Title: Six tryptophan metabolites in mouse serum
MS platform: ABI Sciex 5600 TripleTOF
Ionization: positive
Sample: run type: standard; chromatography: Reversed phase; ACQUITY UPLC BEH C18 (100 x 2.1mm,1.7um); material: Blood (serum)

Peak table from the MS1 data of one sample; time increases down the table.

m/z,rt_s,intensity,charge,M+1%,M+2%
809.0246,984,1.6e3,1,50,-
828.5986,987,1.6e3,-,-,-
860.6052,987,1.3e3,-,-,-
840.5713,989,2.0e3,-,-,-
820.8777,989,1.5e3,-,-,-
858.5885,992,2.3e3,-,-,-
411.7679,992,1.9e3,-,-,-
800.5331,992,1.6e3,-,-,-
804.5661,992,1.4e3,-,-,-
784.0837,995,3.3e3,-,-,-
840.5596,995,2.5e3,-,-,-
833.6461,995,2.3e3,-,-,-
848.6151,995,1.7e3,-,-,-
783.6374,995,1.6e3,-,-,-
825.5473,995,1.5e3,-,-,-
829.0560,995,1.5e3,-,-,-
811.6587,997,2.3e4,-,-,-
827.5972,997,2.4e3,-,-,-
434.2637,997,2.0e3,-,-,-
432.7571,997,1.5e3,2,65,-
603.5334,997,1.5e3,-,-,-
793.7064,997,1.4e3,-,-,-
767.5744,1000,4.5e3,-,-,-
756.5534,1000,2.7e3,-,-,-
802.5509,1000,2.6e3,-,-,-
892.8702,1000,1.8e3,-,-,-
745.5505,1000,1.4e3,-,-,-
758.1587,1002,2.4e3,-,-,-
816.8236,1002,2.3e3,-,-,-
748.5824,1002,2.1e3,-,-,-
751.5399,1002,1.7e3,-,-,-
785.0804,1002,1.4e3,-,-,-
792.5823,1005,7.9e3,-,-,-
487.3577,1005,3.4e3,1,39,-
809.0792,1005,2.2e3,-,-,-
742.5363,1005,1.9e3,-,-,-
355.2785,1005,1.7e3,-,-,-
783.6437,1005,1.6e3,-,-,-
820.0686,1005,1.5e3,-,-,-
800.5447,1005,1.5e3,-,-,-
